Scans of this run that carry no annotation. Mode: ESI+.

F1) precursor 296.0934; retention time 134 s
mz,intensity
158.930,7
169.004,4
200.073,5
205.089,5
214.926,6
236.069,26
249.092,9
268.061,23
269.061,5
296.093,100

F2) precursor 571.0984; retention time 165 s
mz,intensity
156.013,3
226.023,2
279.093,3
293.013,12
294.014,3
295.015,1
295.111,2
301.074,100
302.075,18
303.076,6
308.978,2
311.024,1
314.996,4
319.081,2
353.066,1
363.007,1
434.957,2
486.956,1

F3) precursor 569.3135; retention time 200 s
mz,intensity
472.144,5
569.315,100

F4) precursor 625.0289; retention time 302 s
mz,intensity
289.941,1
393.969,3
413.977,2
415.972,2
455.987,3
475.994,3
477.991,4
478.988,1
540.006,11
541.007,2
558.016,4
622.029,100
623.032,21

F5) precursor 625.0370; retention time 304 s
mz,intensity
331.952,1
351.960,1
393.973,2
413.975,1
415.973,1
455.987,2
475.993,2
477.991,5
540.006,11
541.011,2
558.017,4
622.028,100
623.031,21

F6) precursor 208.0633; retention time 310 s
mz,intensity
70.068,11
70.983,13
84.959,30
138.127,13
149.059,9
153.067,10
154.073,26
161.071,23
163.059,13
164.071,18
176.097,17
176.986,10
182.043,9
184.112,100
185.115,38
192.067,9
193.083,9
196.113,14

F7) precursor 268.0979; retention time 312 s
mz,intensity
124.970,3
156.083,3
161.065,2
184.112,70
185.114,7
186.220,3
188.094,2
196.114,7
196.921,3
212.109,63
213.111,8
240.101,3
268.098,100

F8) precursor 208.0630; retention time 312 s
mz,intensity
70.066,59
70.980,51
84.963,33
86.098,32
114.094,25
131.001,67
161.070,60
163.061,40
164.068,41
169.080,28
179.090,32
182.052,34
183.146,25
184.114,100
185.114,35
190.951,26
192.079,24
193.093,31

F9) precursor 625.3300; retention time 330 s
mz,intensity
289.942,1
331.954,2
351.960,1
393.970,4
413.977,2
415.973,2
455.990,3
475.994,3
477.990,5
540.005,12
541.011,3
558.016,3
559.017,1
622.029,100
623.032,28
625.330,1

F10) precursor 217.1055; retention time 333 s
mz,intensity
82.981,3
84.997,5
97.991,4
103.008,6
121.021,5
132.963,3
133.019,3
156.082,9
174.057,3
184.112,79
185.118,16
190.048,3
196.106,3
203.078,3
212.107,100
213.112,13
214.111,3
217.103,5

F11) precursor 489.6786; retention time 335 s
mz,intensity
268.098,40
269.101,7
298.076,3
305.082,8
314.087,26
315.090,3
316.087,5
319.098,20
328.103,52
329.105,6
333.113,48
334.108,7
342.118,100
343.121,12
344.116,3
370.097,4
388.107,8
489.679,7

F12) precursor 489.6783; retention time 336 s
mz,intensity
268.097,52
269.101,9
280.065,4
298.076,5
305.082,10
314.087,33
316.086,7
319.098,20
328.103,57
329.105,6
333.113,46
334.103,8
342.118,100
343.121,12
360.077,3
370.097,5
388.107,9
489.678,7

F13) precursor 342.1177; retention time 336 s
mz,intensity
184.113,6
212.108,11
240.071,5
268.098,100
269.101,14
270.104,6
276.091,7
280.066,12
298.077,9
299.078,3
314.087,16
316.087,16
319.099,5
324.052,3
328.100,19
333.111,7
334.097,16
342.118,16

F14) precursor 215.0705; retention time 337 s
mz,intensity
84.958,2
84.997,6
97.993,3
103.006,5
121.018,5
128.062,2
129.071,2
130.064,2
144.078,1
156.082,2
162.093,1
168.079,3
184.112,89
185.116,10
190.090,1
196.110,4
212.108,100
213.110,14

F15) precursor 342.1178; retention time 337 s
mz,intensity
184.110,8
212.107,12
240.069,5
268.098,100
269.100,15
276.095,9
280.066,12
286.105,6
294.096,6
298.074,13
314.085,7
316.085,14
319.095,4
328.103,11
333.110,4
334.099,16
335.099,4
342.118,10

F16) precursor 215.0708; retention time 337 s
mz,intensity
82.982,3
84.960,4
84.996,7
97.993,5
103.007,10
121.020,4
134.017,2
156.083,6
162.099,4
176.939,2
183.105,2
184.112,100
185.115,11
190.049,5
190.088,3
196.112,7
212.107,90
213.111,17

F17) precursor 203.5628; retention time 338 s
mz,intensity
84.998,6
116.984,3
121.019,4
132.929,3
156.080,6
178.968,3
182.101,4
184.112,100
185.115,12

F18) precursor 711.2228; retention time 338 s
mz,intensity
146.096,2
269.109,3
328.048,2
336.123,8
346.098,3
370.066,5
388.077,3
389.078,3
398.091,74
399.093,9
399.309,3
400.088,3
402.095,2
408.908,2
416.102,100
417.106,25
418.109,3
711.226,4

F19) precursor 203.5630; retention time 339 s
mz,intensity
76.930,9
82.982,11
84.961,19
159.089,13
184.112,100
202.057,10

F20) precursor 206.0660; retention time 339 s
mz,intensity
84.961,39
84.997,24
103.008,23
121.017,23
161.070,72
164.071,61
168.083,27
176.098,31
184.111,100
185.118,33
189.067,39
204.065,26

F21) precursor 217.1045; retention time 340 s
mz,intensity
84.995,17
112.993,14
118.945,17
130.067,16
131.003,51
148.092,12
149.010,16
154.939,18
158.927,40
174.054,38
176.937,14
177.008,12
184.113,100
185.121,18
203.079,16
212.107,73
213.113,13
217.104,16

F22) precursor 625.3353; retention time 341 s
mz,intensity
289.943,1
331.955,2
351.962,1
393.971,3
413.977,2
415.973,2
455.989,2
475.993,4
477.988,6
540.005,13
541.008,3
558.016,4
622.028,100
623.032,30
625.333,1

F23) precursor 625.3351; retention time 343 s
mz,intensity
331.953,1
351.961,1
393.973,3
413.979,2
415.975,1
455.989,3
475.993,3
477.990,5
540.006,11
541.008,3
558.015,4
622.029,100
623.032,30
625.333,1

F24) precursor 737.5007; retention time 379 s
mz,intensity
124.083,8
133.086,8
146.094,9
179.103,6
548.877,5
580.815,6
644.010,7
737.507,100

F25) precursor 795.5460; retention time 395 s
mz,intensity
611.790,3
795.546,100

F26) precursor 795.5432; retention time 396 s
mz,intensity
672.497,2
795.544,100

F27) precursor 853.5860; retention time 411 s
mz,intensity
226.954,5
644.004,7
853.586,100

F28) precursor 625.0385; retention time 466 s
mz,intensity
289.943,1
331.955,2
393.970,3
413.977,2
415.971,2
455.986,2
475.996,3
477.991,5
540.006,13
541.008,2
558.017,4
622.029,100
623.033,22

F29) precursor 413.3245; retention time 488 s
mz,intensity
143.969,6
168.940,5
313.206,13
331.218,12
413.326,100

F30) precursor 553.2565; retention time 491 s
mz,intensity
223.062,6
419.179,10
420.185,6
550.628,12
551.639,5
553.256,100

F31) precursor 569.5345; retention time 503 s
mz,intensity
85.102,5
117.041,5
158.962,5
265.097,5
311.149,5
317.250,10
318.251,7
551.522,15
552.527,5
569.532,100

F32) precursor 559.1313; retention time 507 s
mz,intensity
128.954,2
200.956,1
223.061,1
225.068,2
227.043,1
301.056,1
311.296,2
356.071,1
357.069,2
358.065,3
559.131,100

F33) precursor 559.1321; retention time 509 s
mz,intensity
184.888,2
224.069,2
225.065,2
288.007,2
311.286,2
559.132,100

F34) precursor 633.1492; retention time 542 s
mz,intensity
80.947,2
132.990,2
184.887,3
223.067,2
242.847,1
281.049,3
300.071,2
301.062,4
355.062,3
357.061,2
358.066,3
359.027,2
360.084,2
371.101,2
395.969,2
431.091,3
631.483,2
633.149,100

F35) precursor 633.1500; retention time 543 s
mz,intensity
158.959,1
184.896,1
207.023,1
223.072,2
225.064,2
226.043,1
286.012,2
299.066,2
301.060,2
302.059,2
317.134,1
355.069,3
356.065,2
357.069,6
358.070,2
359.060,2
631.331,2
633.150,100

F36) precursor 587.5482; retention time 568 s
mz,intensity
80.948,2
132.988,3
184.889,5
237.043,2
269.019,2
284.816,2
418.694,2
558.014,6
587.548,100

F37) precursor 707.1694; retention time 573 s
mz,intensity
184.891,1
209.082,1
223.063,2
225.059,1
283.048,2
284.815,2
285.009,2
299.059,1
300.061,2
341.018,1
355.069,2
356.071,3
357.070,4
361.038,2
373.099,1
430.091,1
432.081,1
707.169,100

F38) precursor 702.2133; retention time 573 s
mz,intensity
223.065,43
225.044,15
281.054,15
285.009,20
299.062,50
300.063,11
341.019,21
342.020,10
355.070,100
356.072,30
357.069,15
359.029,45
360.033,12
361.026,10
371.100,22
372.101,14
429.083,19
431.084,11

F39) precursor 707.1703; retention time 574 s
mz,intensity
167.058,3
182.895,2
184.888,6
223.065,3
227.039,3
242.846,2
259.133,2
284.813,4
285.010,6
355.072,3
357.066,7
373.099,3
375.080,2
661.595,2
707.167,100

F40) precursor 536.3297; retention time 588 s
mz,intensity
184.889,9
253.043,50
254.046,13
271.052,7
281.293,11
282.280,46
299.308,12
309.107,95
310.108,14
318.784,6
327.117,13
365.167,100
366.171,18
408.793,6
421.232,21
422.230,11
499.274,60
500.271,8

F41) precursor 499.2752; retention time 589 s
mz,intensity
80.947,9
90.978,7
162.909,7
190.904,5
256.060,5
284.813,11
287.116,7
295.159,6
367.177,6
437.192,7
497.287,14
499.275,100

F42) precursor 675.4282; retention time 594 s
mz,intensity
162.908,4
268.824,3
284.814,5
300.804,2
342.767,3
675.426,100

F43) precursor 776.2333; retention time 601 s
mz,intensity
73.048,9
223.064,35
224.066,10
281.053,12
285.010,24
297.082,13
299.061,36
300.063,13
341.019,16
355.070,100
356.070,35
357.069,17
359.030,40
360.028,12
371.101,36
372.099,10
429.088,20
445.119,12

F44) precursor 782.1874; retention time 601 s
mz,intensity
223.063,10
285.011,7
286.008,4
299.063,5
300.067,9
301.061,5
355.069,10
356.071,16
357.070,13
358.072,13
359.029,5
359.064,7
361.025,7
362.025,5
373.094,7
431.085,4
448.125,4
782.186,100

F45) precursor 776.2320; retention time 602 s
mz,intensity
223.064,31
225.042,10
266.999,16
281.050,25
285.011,28
297.082,11
299.063,54
300.061,12
341.016,18
355.070,100
356.070,40
357.068,23
359.030,42
360.034,11
371.103,37
372.101,14
429.089,21
430.088,13

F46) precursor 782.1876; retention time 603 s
mz,intensity
224.065,7
283.047,9
286.010,6
287.007,7
300.063,9
301.062,12
355.072,11
356.069,14
357.068,15
358.069,14
359.027,8
359.063,9
372.104,13
373.101,8
374.098,6
431.091,6
437.195,7
782.189,100

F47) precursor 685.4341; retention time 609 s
mz,intensity
95.088,5
115.965,11
123.082,6
190.899,7
209.082,6
253.157,5
284.813,7
306.819,5
519.240,5
683.432,10
685.437,100

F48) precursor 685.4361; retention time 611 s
mz,intensity
71.086,6
119.085,5
190.905,8
211.067,4
295.119,5
350.200,5
488.984,4
683.432,10
685.438,100

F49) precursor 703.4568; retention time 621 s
mz,intensity
223.062,9
224.063,5
281.053,6
285.009,4
295.148,3
299.061,5
355.069,23
356.076,6
356.944,3
357.069,5
358.064,4
359.032,9
361.023,5
371.109,7
437.201,7
551.296,4
701.442,5
703.453,100

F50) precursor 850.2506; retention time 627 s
mz,intensity
223.064,24
281.051,11
285.010,13
297.082,8
299.063,26
341.018,11
355.070,100
356.071,34
357.069,21
359.029,28
360.031,8
371.102,39
372.104,13
373.098,9
429.089,28
430.090,9
431.086,8
445.121,14

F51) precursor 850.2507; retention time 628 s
mz,intensity
223.064,22
225.044,6
281.052,12
285.010,18
297.082,8
299.063,29
300.062,8
341.018,14
355.070,100
356.071,37
357.068,19
359.029,34
360.030,10
371.101,36
372.102,12
429.088,24
430.090,10
445.120,12

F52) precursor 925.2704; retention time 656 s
mz,intensity
223.063,19
281.052,10
285.010,12
297.083,9
299.062,26
341.018,14
355.070,100
356.071,35
357.068,20
359.029,34
360.029,9
371.101,39
372.102,15
373.096,10
429.088,32
430.089,12
431.087,8
445.120,12

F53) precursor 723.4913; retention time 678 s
mz,intensity
439.204,8
440.208,2
495.267,36
496.271,13
497.274,3
551.328,44
552.333,18
553.337,5
607.391,46
608.394,19
609.399,4
663.453,33
664.456,16
665.462,4
685.436,100
686.440,29
687.439,2

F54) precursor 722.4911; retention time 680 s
mz,intensity
383.139,1
439.203,8
440.208,2
495.267,51
496.271,18
497.274,3
551.329,54
552.332,20
553.335,4
607.390,46
608.393,23
609.396,4
663.453,37
664.456,18
665.462,3
685.435,100
686.438,20

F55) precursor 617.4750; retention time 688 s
mz,intensity
181.084,5
191.030,4
239.090,4
289.134,4
290.009,5
331.952,4
333.954,4
393.964,8
413.973,7
477.991,7
540.008,31
558.017,13
559.139,6
559.515,100
560.523,38
561.527,10
615.512,4
615.581,30

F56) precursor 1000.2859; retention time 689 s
mz,intensity
223.064,11
281.053,11
285.009,10
299.061,28
300.061,9
341.018,12
355.069,100
356.071,38
357.067,19
359.028,29
371.101,45
372.102,19
373.099,11
429.088,38
430.087,15
431.087,10
445.120,17
446.120,10

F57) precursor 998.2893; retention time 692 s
mz,intensity
223.066,13
281.053,12
285.016,11
297.079,13
299.063,38
341.016,16
355.071,100
356.072,41
357.068,20
359.029,40
371.102,57
372.104,25
373.090,17
429.087,28
430.090,20
431.087,12
445.117,19
503.104,13

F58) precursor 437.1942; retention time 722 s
mz,intensity
132.989,4
158.965,4
175.036,6
181.085,6
184.890,6
193.081,4
195.097,4
231.062,5
259.126,5
314.114,4
435.214,5
437.194,100

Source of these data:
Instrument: maXis
Preparation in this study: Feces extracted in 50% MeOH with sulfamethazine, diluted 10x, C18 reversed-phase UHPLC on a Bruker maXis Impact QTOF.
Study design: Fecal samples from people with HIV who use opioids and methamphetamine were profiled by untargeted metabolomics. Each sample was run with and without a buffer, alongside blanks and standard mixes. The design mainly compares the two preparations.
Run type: standard
Material: standard mix
Method: C18 RP-UHPLC, Bruker maXis Impact
Project: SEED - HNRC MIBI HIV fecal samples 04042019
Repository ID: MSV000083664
